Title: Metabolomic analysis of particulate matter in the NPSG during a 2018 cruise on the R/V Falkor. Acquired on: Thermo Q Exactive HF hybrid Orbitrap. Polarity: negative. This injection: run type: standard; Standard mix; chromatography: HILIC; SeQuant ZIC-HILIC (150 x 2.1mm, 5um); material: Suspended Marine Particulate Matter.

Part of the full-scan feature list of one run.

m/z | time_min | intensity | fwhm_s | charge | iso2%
159.030 | 21.21 | 1.2e5 | 13 | - | -
72.992 | 21.21 | 1.2e5 | 10 | - | -
129.030 | 21.21 | 1.1e5 | 10 | - | -
60.957 | 21.22 | 1.9e5 | 16 | - | -
100.003 | 21.22 | 9.7e4 | 10 | - | -
99.044 | 21.22 | 8.8e4 | 14 | - | -
256.947 | 21.24 | 2.2e5 | 89 | - | -
60.973 | 21.24 | 1.5e5 | 6 | - | -
133.059 | 21.24 | 1.4e5 | 32 | - | -
204.089 | 21.24 | 1.3e5 | 15 | - | -
92.032 | 21.24 | 1.0e5 | 12 | - | -
199.170 | 21.24 | 9.3e4 | 11 | - | -
217.073 | 21.24 | 8.0e4 | 10 | - | -
162.078 | 21.24 | 6.7e4 | 6 | - | -
61.009 | 21.25 | 2.0e5 | 19 | - | -
174.940 | 21.25 | 1.4e5 | 34 | - | -
258.944 | 21.25 | 9.7e4 | 7 | - | -
158.072 | 21.25 | 7.5e4 | 7 | - | -
146.024 | 21.25 | 6.9e4 | 9 | - | -
213.089 | 21.27 | 7.9e4 | 11 | - | -
202.073 | 21.28 | 2.9e5 | 28 | - | -
161.082 | 21.28 | 1.4e5 | 46 | - | -
151.062 | 21.28 | 1.2e5 | 18 | - | -
177.041 | 21.28 | 9.4e4 | 11 | - | -
169.051 | 21.28 | 7.7e4 | 7 | - | -
215.074 | 21.28 | 7.3e4 | 9 | - | -
142.040 | 21.30 | 1.2e5 | 5 | - | -
141.030 | 21.30 | 1.1e5 | 6 | - | -
158.007 | 21.30 | 6.9e4 | 6 | - | -
60.957 | 21.31 | 3.2e5 | 53 | - | -
116.034 | 21.31 | 7.8e4 | 12 | - | -
257.948 | 21.33 | 8.0e4 | 9 | - | -
60.870 | 21.37 | 5.3e5 | 18 | - | -
61.036 | 21.39 | 1.8e5 | 8 | - | -
60.974 | 21.39 | 1.2e5 | 15 | - | -
60.977 | 21.39 | 1.1e5 | 6 | - | -
171.067 | 21.43 | 4.9e5 | 34 | - | -
96.056 | 21.43 | 2.0e5 | 37 | - | -
174.078 | 21.43 | 1.0e5 | 8 | - | -
249.970 | 21.43 | 8.6e4 | 6 | - | -
130.040 | 21.45 | 5.5e5 | 11 | - | -
157.051 | 21.45 | 5.3e5 | 33 | - | -
107.043 | 21.45 | 4.8e5 | 25 | - | -
133.051 | 21.45 | 4.6e5 | 26 | - | -
189.078 | 21.45 | 3.6e5 | 34 | - | -
187.062 | 21.45 | 3.5e5 | 26 | - | -
160.051 | 21.45 | 3.3e5 | 9 | - | -
135.055 | 21.45 | 2.2e5 | 8 | - | -
216.089 | 21.45 | 2.1e5 | 13 | - | -
201.078 | 21.45 | 1.8e5 | 25 | - | -
188.954 | 21.45 | 1.7e5 | 20 | - | -
232.084 | 21.45 | 1.6e5 | 5 | - | -
191.093 | 21.45 | 1.5e5 | 12 | - | -
210.078 | 21.45 | 1.5e5 | 7 | - | -
196.062 | 21.45 | 1.2e5 | 15 | - | -
176.057 | 21.45 | 1.2e5 | 8 | - | -
119.060 | 21.45 | 1.2e5 | 5 | - | -
199.062 | 21.45 | 1.2e5 | 7 | - | -
117.045 | 21.45 | 1.1e5 | 7 | - | -
199.170 | 21.45 | 1.0e5 | 8 | - | -
200.057 | 21.45 | 1.0e5 | 17 | - | -
185.046 | 21.45 | 9.8e4 | 5 | - | -
176.082 | 21.45 | 8.9e4 | 8 | - | -
135.067 | 21.45 | 8.1e4 | 5 | - | -
169.051 | 21.45 | 8.0e4 | 6 | - | -
164.065 | 21.45 | 6.6e4 | 5 | - | -
60.967 | 21.46 | 3.6e5 | 10 | - | -
61.009 | 21.46 | 1.4e5 | 9 | - | -
143.070 | 21.46 | 6.7e4 | 5 | - | -
175.062 | 21.48 | 4.8e5 | 27 | - | -
147.067 | 21.48 | 4.3e5 | 10 | - | -
97.039 | 21.48 | 4.0e5 | 5 | - | -
138.066 | 21.48 | 3.8e5 | 6 | - | -
134.071 | 21.48 | 1.9e5 | 28 | - | -
108.056 | 21.48 | 1.9e5 | 31 | - | -
158.046 | 21.48 | 1.8e5 | 5 | - | -
227.324 | 21.48 | 1.7e5 | 19 | - | -
108.038 | 21.48 | 1.6e5 | 28 | - | -
174.066 | 21.48 | 1.6e5 | 22 | - | -
60.974 | 21.48 | 1.6e5 | 9 | - | -
184.062 | 21.48 | 1.5e5 | 8 | - | -
156.056 | 21.48 | 1.5e5 | 7 | - | -
165.077 | 21.48 | 1.3e5 | 39 | - | -
185.082 | 21.48 | 1.3e5 | 31 | - | -
89.980 | 21.48 | 1.2e5 | 5 | - | -
94.040 | 21.48 | 1.1e5 | 6 | - | -
135.038 | 21.48 | 1.1e5 | 5 | - | -
158.008 | 21.48 | 1.1e5 | 7 | - | -
168.077 | 21.48 | 1.0e5 | 5 | - | -
219.088 | 21.48 | 9.4e4 | 10 | - | -
76.997 | 21.48 | 6.8e4 | 6 | - | -
80.011 | 21.49 | 5.0e5 | 7 | - | -
111.055 | 21.49 | 4.0e5 | 6 | - | -
61.027 | 21.49 | 2.7e5 | 13 | - | -
173.082 | 21.49 | 2.1e5 | 13 | - | -
173.977 | 21.49 | 2.1e5 | 15 | - | -
214.933 | 21.49 | 1.4e5 | 14 | - | -
180.077 | 21.49 | 8.5e4 | 10 | - | -
203.093 | 21.49 | 7.7e4 | 3 | - | -
172.051 | 21.51 | 9.0e4 | 6 | - | -
